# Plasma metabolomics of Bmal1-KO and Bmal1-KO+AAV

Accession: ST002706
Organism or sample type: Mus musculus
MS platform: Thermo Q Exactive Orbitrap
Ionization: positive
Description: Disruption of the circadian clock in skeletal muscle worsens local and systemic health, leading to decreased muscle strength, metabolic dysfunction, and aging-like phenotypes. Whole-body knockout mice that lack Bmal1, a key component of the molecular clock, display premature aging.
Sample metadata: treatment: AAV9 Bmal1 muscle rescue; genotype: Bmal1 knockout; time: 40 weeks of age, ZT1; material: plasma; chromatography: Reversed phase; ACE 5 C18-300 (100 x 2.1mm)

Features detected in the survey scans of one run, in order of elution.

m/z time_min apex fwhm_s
185.030 1.09 1.3e5 3
201.122 1.09 2.3e5 3
131.106 1.09 1.3e5 1
306.165 1.09 1.2e5 3
272.124 1.10 2.1e5 4
158.044 1.10 3.5e5 3
159.112 1.10 2.5e5 3
167.106 1.10 1.5e5 7
135.080 1.10 1.3e5 7
261.180 1.11 5.7e5 3
275.171 1.11 4.3e5 3
175.071 1.11 2.7e5 2
302.134 1.11 1.9e5 2
256.092 1.11 4.0e5 3
353.034 1.11 2.1e5 8
229.129 1.11 2.1e5 2
166.083 1.11 2.1e5 2
233.042 1.11 1.8e5 2
171.137 1.11 1.5e5 9
247.202 1.11 1.4e5 2
217.069 1.11 5.5e5 1
332.109 1.11 1.4e5 4
145.049 1.12 3.6e5 8
109.032 1.12 2.3e5 3
153.054 1.12 1.5e5 13
204.055 1.12 1.5e5 5
225.123 1.12 3.4e5 3
139.531 1.12 1.5e5 7
129.102 1.12 1.2e5 3
85.029 1.12 4.5e5 25
197.089 1.12 3.3e5 3
163.059 1.12 1.9e5 5
198.097 1.12 1.8e5 7
175.168 1.12 1.2e5 3
86.060 1.13 1.0e6 3
189.123 1.13 7.4e5 3
129.138 1.13 3.6e5 4
273.107 1.13 9.1e5 3
128.034 1.13 2.3e5 3
128.070 1.13 2.3e5 3
290.170 1.13 2.0e5 3
88.023 1.13 3.0e5 5
89.024 1.14 5.3e5 2
90.526 1.14 4.7e5 4
146.044 1.14 4.0e5 3
269.160 1.14 2.1e5 2
251.066 1.14 1.5e5 2
165.091 1.14 1.3e5 6
184.985 1.14 3.0e5 6
113.964 1.14 3.0e5 5
216.069 1.14 2.7e5 2
172.956 1.14 2.3e5 6
149.940 1.14 1.5e5 5
140.961 1.14 1.4e5 2
183.101 1.14 1.4e5 6
280.995 1.14 1.3e5 3
229.974 1.14 1.3e5 2
252.060 1.14 1.2e5 3
255.058 1.14 1.5e5 2
206.003 1.14 1.4e5 3
137.059 1.14 1.3e5 5
246.144 1.15 3.6e5 4
244.128 1.15 2.6e5 3
292.963 1.15 2.2e5 1
139.039 1.15 1.8e5 76
199.995 1.15 6.5e5 3
230.113 1.15 5.9e5 2
119.034 1.15 4.4e5 3
229.118 1.15 3.7e5 2
99.531 1.15 2.9e5 6
304.148 1.15 2.2e5 3
180.068 1.15 2.2e5 3
203.102 1.15 2.0e5 3
139.021 1.15 1.6e5 2
308.089 1.15 1.1e5 3
146.081 1.15 4.4e5 3
171.062 1.15 3.4e5 2
149.080 1.15 2.9e5 2
106.050 1.15 2.6e5 2
170.042 1.15 2.2e5 2
221.976 1.15 1.6e5 2
207.174 1.15 1.2e5 10
148.060 1.16 6.9e5 2
141.127 1.16 1.4e5 4
256.985 1.16 1.3e5 2
261.963 1.16 1.2e5 2
141.066 1.16 1.1e6 2
113.060 1.16 4.7e5 4
217.154 1.16 2.1e5 3
136.075 1.16 1.5e5 2
159.065 1.16 1.4e5 6
139.075 1.16 1.3e5 1
226.117 1.16 1.7e5 2
244.117 1.16 1.4e5 2
196.060 1.17 4.2e5 3
232.202 1.17 3.5e5 2
266.159 1.17 1.2e5 1
116.108 1.17 4.9e5 2
183.068 1.17 2.4e5 1
279.118 1.17 2.3e5 2
130.016 1.17 1.8e5 6
233.112 1.18 4.9e5 3
212.103 1.18 4.2e5 4
335.163 1.18 2.0e5 2
201.123 1.18 2.7e5 3
261.108 1.18 2.5e5 3
172.144 1.18 1.8e5 2
260.160 1.18 1.7e5 2
187.144 1.18 9.9e5 2
73.078 1.18 4.0e5 3
89.060 1.18 2.7e5 94
181.052 1.18 2.5e5 2
463.086 1.18 1.9e5 2
361.164 1.19 6.4e5 3
99.081 1.19 4.4e5 316
403.174 1.19 2.3e5 2
249.155 1.19 1.9e5 9
475.178 1.19 1.8e5 1
228.097 1.19 1.7e5 3
97.065 1.19 1.5e5 3
457.167 1.19 5.4e5 2
544.167 1.19 5.2e5 3
229.087 1.19 4.5e5 2
156.042 1.19 4.3e5 3
127.032 1.19 4.2e5 2
198.123 1.19 4.0e5 3
235.165 1.19 3.7e5 2
481.165 1.19 2.7e5 1
497.138 1.19 2.6e5 2
220.180 1.19 1.7e5 1
79.018 1.19 6.7e5 10
246.090 1.19 5.9e5 3
274.084 1.19 2.6e5 3
127.075 1.19 2.0e5 78
347.174 1.19 1.8e5 2
85.065 1.19 1.8e5 5
182.985 1.20 9.6e5 1
184.985 1.20 4.7e5 1
113.964 1.20 3.4e5 1
143.958 1.20 3.4e5 2
131.929 1.20 2.7e5 2
161.969 1.20 2.7e5 2
140.961 1.20 2.5e5 1
172.956 1.20 2.0e5 1
100.076 1.20 1.6e5 7
186.980 1.20 1.6e5 1
159.112 1.20 1.3e5 3
545.169 1.20 1.2e5 3
162.049 1.20 2.0e5 3
113.096 1.20 1.7e5 69
231.060 1.20 1.3e5 6
135.117 1.21 1.5e5 13
172.096 1.21 1.5e5 3
103.076 1.21 1.4e5 20
87.044 1.21 5.7e5 24
129.091 1.21 2.8e5 97
129.065 1.21 1.8e5 3
102.092 1.21 1.5e5 19
95.086 1.21 1.5e5 23
190.107 1.21 2.5e5 3
102.971 1.21 1.3e5 4
187.107 1.22 1.0e6 3
227.079 1.22 3.6e5 2
263.123 1.22 3.3e5 4
162.076 1.22 3.0e5 3
83.086 1.22 2.0e5 86
234.144 1.22 1.8e5 2
211.105 1.22 1.7e5 2
70.013 1.22 1.6e5 3
209.091 1.22 1.2e5 3
90.526 1.22 5.4e5 5
197.092 1.22 5.2e5 3
260.123 1.22 2.4e5 3
84.960 1.22 2.3e5 4
201.086 1.22 2.0e5 2
110.009 1.22 3.5e5 15
75.045 1.22 1.5e5 4
106.992 1.22 1.4e5 8
246.144 1.23 3.0e5 4
143.031 1.23 2.6e5 2
130.008 1.23 2.6e5 12
90.526 1.23 6.1e5 2
215.102 1.23 1.6e5 3
139.047 1.23 1.5e5 2
117.066 1.23 1.5e5 3
133.049 1.23 1.3e5 3
125.986 1.23 5.0e5 15
131.117 1.23 2.4e5 3
161.128 1.23 2.2e5 3
157.060 1.23 1.4e5 7
217.118 1.24 4.3e5 4
175.031 1.24 2.0e5 3
143.996 1.24 1.7e5 4
120.023 1.24 2.6e5 11
129.102 1.24 1.3e5 3
88.024 1.24 4.3e5 3
158.002 1.24 2.6e5 5
329.145 1.24 1.6e5 2
73.029 1.24 1.4e5 3
259.091 1.24 1.3e5 3
79.018 1.25 7.0e5 3
128.019 1.25 6.3e5 13
99.531 1.25 3.6e5 3
130.966 1.25 1.8e5 4
181.053 1.25 1.2e5 2
141.066 1.25 5.0e5 2
158.961 1.25 3.7e5 4
79.022 1.25 2.5e5 2
148.977 1.25 1.4e5 4
176.103 1.26 8.8e5 3
104.071 1.26 2.6e5 3
189.069 1.26 1.5e5 3
239.161 1.26 1.2e5 17
126.052 1.27 1.9e5 2
207.076 1.27 2.4e5 3
74.097 1.27 1.2e5 4
322.197 1.27 1.2e5 2
157.024 1.28 1.1e6 3
247.055 1.28 6.6e5 3
159.112 1.28 3.2e5 2
302.134 1.28 2.6e5 4
170.044 1.28 2.4e5 3
227.099 1.28 2.4e5 2
147.112 1.28 1.6e5 3
180.086 1.28 1.2e5 9
254.065 1.28 6.0e5 3
229.045 1.28 5.7e5 3
159.013 1.28 4.4e5 10
198.097 1.28 2.4e5 10
269.037 1.28 2.2e5 3
162.013 1.28 1.2e5 3
114.055 1.28 1.2e5 18
249.044 1.28 3.4e5 6
170.078 1.28 2.9e5 2
265.022 1.28 2.6e5 7
147.039 1.28 1.3e5 5
236.989 1.28 1.2e5 5
190.963 1.29 9.0e5 6
132.025 1.29 7.4e5 5
74.024 1.29 7.3e5 2
219.017 1.29 7.2e5 6
234.989 1.29 3.8e5 5
233.112 1.29 2.6e5 6
295.059 1.29 2.2e5 5
153.058 1.29 1.7e5 4
357.140 1.29 1.5e5 2
300.119 1.29 1.5e5 2
257.113 1.29 1.5e5 4
191.022 1.29 1.2e5 6
110.012 1.29 4.9e5 5
221.050 1.29 4.8e5 6
219.061 1.29 3.7e5 7
242.149 1.29 3.5e5 2
141.030 1.29 3.0e5 5
175.045 1.29 2.9e5 6
119.519 1.29 2.9e5 6
100.040 1.29 2.8e5 3
203.040 1.29 2.7e5 6
126.022 1.29 1.7e5 10
225.034 1.29 1.6e5 5
98.984 1.29 1.6e5 12
201.050 1.29 1.5e5 6
150.977 1.29 1.3e5 7
276.190 1.29 1.2e5 2
346.008 1.29 8.7e5 22
237.027 1.29 5.0e5 6
337.013 1.29 2.4e5 9
183.101 1.29 1.5e5 67
231.987 1.29 1.2e5 6
174.991 1.30 7.7e5 12
193.001 1.30 3.7e5 12
205.987 1.30 2.8e5 5
275.007 1.30 1.8e5 8
251.991 1.30 1.2e5 5
371.022 1.30 1.2e5 5
226.988 1.30 1.4e5 6
130.526 1.31 4.4e5 6
139.531 1.31 2.6e5 6
201.007 1.31 5.0e5 6
177.024 1.31 4.8e5 12
111.029 1.31 3.6e5 6
165.007 1.31 2.7e5 7
83.022 1.31 2.3e5 16
128.525 1.31 2.2e5 6
186.039 1.31 1.9e5 4
187.985 1.31 1.9e5 6
223.038 1.31 1.7e5 6
156.041 1.31 1.6e5 6
135.003 1.32 6.4e5 8
146.996 1.32 3.5e5 7
155.081 1.32 1.7e5 4
153.013 1.32 1.2e5 7
84.081 1.33 8.8e5 332
185.984 1.33 3.8e5 8
155.042 1.33 6.4e5 3
128.986 1.33 3.0e5 8
315.018 1.33 2.0e5 5
92.013 1.33 1.3e5 6
210.087 1.33 1.6e5 3
211.034 1.34 2.8e5 3
226.038 1.34 1.4e5 3
110.975 1.34 1.7e5 11
120.065 1.34 1.9e5 6
156.076 1.34 1.4e5 4
157.097 1.34 1.4e5 2
148.060 1.35 2.6e5 3
262.128 1.35 9.8e5 2
260.160 1.35 2.0e5 2
357.140 1.35 1.5e5 2
242.149 1.35 9.5e5 3
273.107 1.35 4.2e5 3
103.521 1.36 6.5e5 13
212.102 1.36 6.2e5 2
115.029 1.36 3.7e5 12
170.012 1.37 2.1e5 12
151.018 1.37 1.8e5 9
219.133 1.37 6.7e5 3
140.082 1.37 2.7e5 2
179.013 1.37 2.3e5 9
169.010 1.37 1.3e5 8
130.012 1.37 1.2e5 2
157.017 1.37 1.4e5 3
187.107 1.38 7.8e5 3
116.998 1.38 2.6e5 2
101.024 1.38 1.7e5 9
274.139 1.38 1.5e5 4
188.128 1.38 2.3e5 4
139.086 1.38 1.4e5 3
215.102 1.40 1.2e5 3
227.079 1.40 1.2e5 3
176.055 1.40 4.2e5 3
244.111 1.40 3.9e5 3
211.105 1.40 1.2e5 3
198.037 1.41 3.8e5 3
177.039 1.41 1.8e5 3
188.022 1.41 1.8e5 13
175.143 1.41 4.1e5 13
133.561 1.41 2.7e5 3
174.112 1.42 1.4e5 4
122.071 1.42 7.9e5 3
229.118 1.42 3.4e5 3
131.016 1.42 2.8e5 5
171.076 1.42 2.6e5 3
144.048 1.42 2.5e5 3
211.068 1.43 6.2e5 3
172.060 1.43 2.5e5 3
227.042 1.43 2.2e5 3
102.037 1.43 1.2e5 5
138.055 1.44 2.1e5 3
155.081 1.44 1.9e5 3
289.102 1.44 1.9e5 4
196.071 1.45 2.3e5 3
127.050 1.45 3.2e5 4
157.060 1.45 2.8e5 3
208.071 1.45 2.7e5 3
139.050 1.45 2.1e5 3
212.102 1.45 2.0e5 3
157.083 1.45 1.5e5 10
148.060 1.45 1.5e5 2
167.045 1.46 1.2e5 3
251.069 1.46 1.2e5 4
88.024 1.46 5.0e5 8
225.048 1.46 2.8e5 3
187.144 1.46 6.6e5 3
147.039 1.46 1.4e5 3
160.025 1.47 5.3e5 3
101.035 1.47 1.3e5 3
169.031 1.48 1.4e5 2
152.037 1.48 1.6e5 2
152.515 1.48 1.3e5 2
155.044 1.48 1.2e5 4
144.528 1.48 5.8e5 3
190.082 1.48 3.9e5 2
143.509 1.48 2.6e5 3
153.091 1.48 2.5e5 68
125.096 1.48 2.4e5 76
345.103 1.48 2.3e5 2
403.145 1.48 1.9e5 2
124.039 1.48 1.5e5 3
174.052 1.48 1.4e5 5
99.055 1.48 1.3e5 4
129.055 1.48 1.3e5 5
155.018 1.48 1.3e5 3
218.113 1.49 7.9e5 3
171.039 1.49 5.9e5 4
157.097 1.49 4.4e5 4
135.523 1.49 2.4e5 3
312.116 1.49 2.1e5 3
201.034 1.49 2.0e5 2
131.106 1.49 1.2e5 66
203.101 1.49 1.2e5 3
136.540 1.49 1.6e5 3
183.080 1.49 1.3e5 68
90.526 1.49 6.2e5 10
258.144 1.49 6.0e5 4
193.021 1.50 1.5e5 4
253.179 1.50 1.3e5 18
383.059 1.50 5.9e5 3
357.139 1.50 1.8e5 3
213.086 1.50 4.5e5 3
